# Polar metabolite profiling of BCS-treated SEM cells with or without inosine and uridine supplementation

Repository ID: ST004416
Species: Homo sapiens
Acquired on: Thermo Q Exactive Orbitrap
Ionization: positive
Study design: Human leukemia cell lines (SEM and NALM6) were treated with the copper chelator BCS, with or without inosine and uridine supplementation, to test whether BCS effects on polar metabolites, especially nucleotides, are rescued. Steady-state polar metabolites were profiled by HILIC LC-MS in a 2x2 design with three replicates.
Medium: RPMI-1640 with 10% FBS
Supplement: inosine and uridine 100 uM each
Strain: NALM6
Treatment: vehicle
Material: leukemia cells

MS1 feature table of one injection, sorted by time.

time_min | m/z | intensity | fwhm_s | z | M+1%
10.14 | 128.107 | 7.5e4 | 13 | - | -
10.16 | 191.066 | 5.5e5 | 20 | - | -
10.16 | 279.071 | 2.7e5 | 30 | - | -
10.16 | 200.040 | 2.3e5 | 22 | - | -
10.16 | 303.047 | 2.2e5 | 30 | - | -
10.16 | 279.090 | 1.1e5 | 24 | - | -
10.16 | 124.024 | 1.0e5 | 20 | - | -
10.16 | 912.003 | 1.0e5 | 10 | - | -
10.16 | 216.050 | 9.7e4 | 14 | - | -
10.16 | 166.086 | 9.6e4 | 19 | - | -
10.17 | 303.082 | 5.0e5 | 15 | - | -
10.17 | 330.102 | 2.4e5 | 16 | - | -
10.17 | 567.062 | 2.4e5 | 14 | - | -
10.17 | 295.065 | 2.3e5 | 15 | - | -
10.17 | 734.061 | 1.9e5 | 15 | - | -
10.17 | 337.171 | 1.6e5 | 23 | - | -
10.17 | 155.034 | 1.5e5 | 28 | - | -
10.17 | 241.067 | 1.1e5 | 20 | - | -
10.17 | 216.018 | 9.7e4 | 7 | - | -
10.17 | 283.175 | 8.3e4 | 16 | - | -
10.19 | 627.948 | 3.3e5 | 22 | - | -
10.19 | 165.051 | 2.2e5 | 22 | - | -
10.19 | 746.097 | 2.1e5 | 17 | - | -
10.19 | 81.998 | 1.9e5 | 10 | - | -
10.19 | 286.076 | 1.5e5 | 22 | - | -
10.19 | 242.175 | 9.6e4 | 56 | - | -
10.21 | 261.060 | 4.3e5 | 29 | - | -
10.21 | 551.953 | 2.4e5 | 21 | - | -
10.21 | 525.030 | 1.3e5 | 14 | - | -
10.21 | 311.054 | 8.8e4 | 14 | - | -
10.21 | 245.077 | 7.3e4 | 7 | - | -
10.23 | 214.091 | 5.6e5 | 206 | - | -
10.23 | 564.920 | 1.3e5 | 21 | - | -
10.23 | 295.211 | 1.1e5 | 127 | - | -
10.23 | 454.998 | 1.0e5 | 10 | - | -
10.23 | 160.097 | 1.0e5 | 60 | - | -
10.23 | 433.331 | 8.9e4 | 74 | - | -
10.23 | 420.319 | 8.8e4 | 234 | - | -
10.23 | 72.044 | 7.8e4 | 9 | - | -
10.23 | 156.065 | 6.7e4 | 7 | - | -
10.25 | 428.036 | 6.4e5 | 24 | - | -
10.25 | 546.999 | 3.0e5 | 17 | - | -
10.25 | 567.969 | 1.3e5 | 28 | - | -
10.25 | 399.104 | 9.7e4 | 10 | - | -
10.25 | 189.196 | 8.2e4 | 114 | - | -
10.25 | 182.081 | 7.8e4 | 49 | - | -
10.27 | 759.974 | 2.9e5 | 26 | - | -
10.27 | 589.009 | 2.4e5 | 16 | - | -
10.27 | 563.922 | 1.2e5 | 17 | - | -
10.27 | 214.099 | 1.0e5 | 71 | - | -
10.27 | 280.100 | 6.8e4 | 6 | - | -
10.29 | 348.070 | 7.2e5 | 23 | 1 | 14
10.29 | 364.066 | 3.6e5 | 17 | - | -
10.29 | 335.072 | 1.2e5 | 21 | - | -
10.31 | 381.082 | 7.0e5 | 23 | - | -
10.31 | 383.081 | 3.7e5 | 21 | 1 | 23
10.31 | 363.069 | 8.8e4 | 12 | - | -
10.31 | 163.112 | 8.7e4 | 36 | - | -
10.33 | 184.066 | 2.6e5 | 17 | - | -
10.33 | 404.060 | 9.7e4 | 21 | - | -
10.33 | 166.086 | 9.1e4 | 96 | - | -
10.35 | 518.257 | 9.7e4 | 106 | - | -
10.35 | 744.589 | 8.3e4 | 17 | - | -
10.35 | 718.573 | 7.2e4 | 34 | - | -
10.37 | 319.113 | 1.4e5 | 19 | - | -
10.37 | 293.050 | 9.5e4 | 13 | - | -
10.37 | 177.050 | 7.5e4 | 8 | - | -
10.39 | 328.087 | 3.0e5 | 20 | - | -
10.39 | 280.066 | 1.9e5 | 19 | - | -
10.39 | 261.037 | 1.8e5 | 13 | - | -
10.39 | 398.073 | 1.6e5 | 22 | - | -
10.39 | 184.140 | 1.5e5 | 35 | - | -
10.39 | 291.032 | 9.4e4 | 21 | - | -
10.39 | 175.148 | 7.5e4 | 10 | - | -
10.39 | 72.044 | 7.4e4 | 20 | - | -
10.39 | 322.295 | 7.3e4 | 9 | - | -
10.39 | 318.081 | 7.2e4 | 8 | - | -
10.41 | 225.016 | 1.9e5 | 13 | - | -
10.41 | 207.005 | 1.0e5 | 8 | - | -
10.41 | 186.124 | 7.2e4 | 9 | - | -
10.41 | 162.040 | 6.6e4 | 10 | - | -
10.43 | 127.039 | 2.1e5 | 16 | - | -
10.43 | 243.026 | 1.7e5 | 12 | - | -
10.43 | 184.006 | 1.3e5 | 26 | - | -
10.43 | 106.086 | 9.3e4 | 36 | - | -
10.43 | 435.219 | 6.7e4 | 20 | - | -
10.43 | 163.133 | 6.6e4 | 12 | - | -
10.43 | 157.170 | 6.3e4 | 19 | - | -
10.43 | 267.083 | 6.1e4 | 8 | - | -
10.45 | 202.035 | 2.7e5 | 15 | - | -
10.45 | 283.018 | 1.7e5 | 16 | - | -
10.45 | 310.310 | 8.3e4 | 15 | - | -
10.45 | 458.307 | 7.7e4 | 28 | - | -
10.45 | 200.184 | 7.1e4 | 19 | - | -
10.45 | 159.157 | 6.4e4 | 8 | - | -
10.45 | 143.040 | 6.3e4 | 8 | - | -
10.46 | 213.098 | 8.7e5 | 188 | - | -
10.46 | 247.056 | 3.0e5 | 14 | - | -
10.46 | 249.071 | 1.8e5 | 28 | - | -
10.46 | 375.114 | 1.7e5 | 15 | - | -
10.46 | 308.061 | 8.9e4 | 9 | - | -
10.48 | 391.044 | 7.4e5 | 17 | 1 | 15
10.48 | 205.082 | 1.9e5 | 13 | - | -
10.48 | 243.074 | 1.3e5 | 33 | - | -
10.48 | 526.431 | 9.3e4 | 106 | - | -
10.48 | 134.118 | 9.3e4 | 6 | - | -
10.48 | 172.116 | 8.3e4 | 34 | - | -
10.48 | 81.045 | 7.2e4 | 67 | - | -
10.50 | 387.033 | 2.3e5 | 21 | - | -
10.50 | 172.060 | 1.7e5 | 18 | - | -
10.50 | 463.070 | 9.9e4 | 34 | - | -
10.50 | 449.337 | 9.7e4 | 165 | - | -
10.50 | 212.085 | 8.9e4 | 131 | - | -
10.50 | 813.683 | 8.0e4 | 27 | - | -
10.50 | 283.175 | 7.3e4 | 42 | - | -
10.50 | 568.094 | 7.3e4 | 13 | - | -
10.52 | 307.065 | 7.5e5 | 15 | 1 | 15
10.52 | 231.097 | 3.5e5 | 6 | - | -
10.52 | 239.066 | 3.0e5 | 6 | - | -
10.52 | 381.042 | 2.7e5 | 15 | - | -
10.52 | 319.076 | 2.5e5 | 6 | - | -
10.52 | 213.087 | 1.6e5 | 6 | - | -
10.52 | 128.143 | 9.0e4 | 103 | - | -
10.52 | 163.071 | 8.2e4 | 33 | - | -
10.52 | 267.062 | 8.0e4 | 7 | - | -
10.52 | 570.457 | 7.5e4 | 23 | - | -
10.54 | 365.069 | 9.8e5 | 14 | - | -
10.54 | 305.097 | 3.6e5 | 15 | - | -
10.54 | 506.257 | 8.7e4 | 9 | - | -
10.54 | 744.589 | 5.7e4 | 11 | - | -
10.56 | 327.079 | 1.5e5 | 14 | - | -
10.56 | 314.146 | 8.5e4 | 14 | - | -
10.56 | 358.367 | 8.4e4 | 35 | - | -
10.56 | 371.315 | 7.4e4 | 29 | - | -
10.58 | 441.066 | 3.4e5 | 34 | - | -
10.58 | 140.995 | 1.3e5 | 18 | - | -
10.58 | 390.064 | 8.7e4 | 13 | - | -
10.58 | 216.196 | 8.6e4 | 19 | - | -
10.60 | 386.092 | 1.3e5 | 19 | - | -
10.60 | 156.066 | 7.1e4 | 22 | - | -
10.60 | 147.080 | 7.0e4 | 12 | - | -
10.60 | 299.087 | 7.0e4 | 13 | - | -
10.60 | 318.080 | 5.5e4 | 14 | - | -
10.62 | 246.985 | 7.2e5 | 57 | - | -
10.62 | 484.276 | 3.0e5 | 18 | 1 | 27
10.62 | 470.114 | 2.2e5 | 21 | - | -
10.62 | 208.982 | 1.7e5 | 12 | - | -
10.62 | 329.047 | 1.1e5 | 29 | - | -
10.62 | 400.305 | 8.0e4 | 26 | - | -
10.62 | 265.055 | 8.0e4 | 13 | - | -
10.62 | 129.102 | 7.8e4 | 89 | - | -
10.62 | 703.572 | 7.1e4 | 13 | - | -
10.62 | 274.055 | 6.6e4 | 11 | - | -
10.64 | 187.000 | 3.0e5 | 16 | - | -
10.64 | 475.069 | 1.5e5 | 20 | - | -
10.64 | 461.996 | 1.1e5 | 23 | - | -
10.64 | 469.000 | 8.1e4 | 13 | - | -
10.64 | 537.038 | 7.2e4 | 13 | - | -
10.64 | 206.055 | 6.4e4 | 16 | - | -
10.66 | 443.066 | 2.2e5 | 34 | - | -
10.66 | 446.022 | 2.1e5 | 22 | - | -
10.66 | 424.088 | 9.5e4 | 21 | - | -
10.66 | 442.098 | 9.1e4 | 23 | - | -
10.66 | 268.966 | 5.4e4 | 5 | - | -
10.68 | 447.018 | 6.9e5 | 26 | 1 | 18
10.68 | 330.029 | 2.8e5 | 34 | - | -
10.68 | 88.112 | 2.5e5 | 103 | - | -
10.68 | 482.997 | 1.3e5 | 22 | - | -
10.68 | 384.295 | 6.9e4 | 56 | - | -
10.70 | 462.992 | 4.3e5 | 27 | - | -
10.70 | 181.008 | 4.2e5 | 32 | - | -
10.70 | 290.145 | 1.3e5 | 15 | - | -
10.70 | 451.119 | 1.3e5 | 27 | - | -
10.70 | 444.331 | 1.0e5 | 190 | - | -
10.70 | 542.116 | 9.5e4 | 36 | - | -
10.70 | 196.982 | 6.8e4 | 18 | - | -
10.70 | 134.118 | 5.9e4 | 5 | - | -
10.70 | 322.295 | 5.3e4 | 8 | - | -
10.72 | 404.024 | 1.7e5 | 26 | - | -
10.72 | 334.984 | 1.1e5 | 23 | - | -
10.72 | 304.033 | 7.3e4 | 23 | - | -
10.72 | 506.256 | 7.1e4 | 13 | - | -
10.72 | 329.032 | 6.1e4 | 12 | - | -
10.74 | 404.103 | 9.1e4 | 11 | - | -
10.74 | 167.074 | 7.9e4 | 6 | - | -
10.74 | 299.037 | 6.9e4 | 23 | - | -
10.74 | 137.071 | 5.9e4 | 14 | - | -
10.76 | 354.083 | 1.4e5 | 19 | - | -
10.76 | 313.064 | 1.0e5 | 13 | - | -
10.76 | 152.071 | 6.9e4 | 27 | - | -
10.76 | 212.106 | 6.0e4 | 9 | - | -
10.78 | 231.097 | 4.1e5 | 8 | - | -
10.78 | 333.043 | 3.7e5 | 40 | - | -
10.78 | 319.077 | 3.4e5 | 19 | - | -
10.78 | 213.087 | 1.6e5 | 11 | - | -
10.78 | 247.093 | 1.3e5 | 9 | - | -
10.78 | 560.125 | 1.1e5 | 27 | - | -
10.78 | 409.058 | 9.7e4 | 12 | - | -
10.78 | 113.023 | 8.8e4 | 15 | - | -
10.78 | 415.028 | 8.6e4 | 14 | - | -
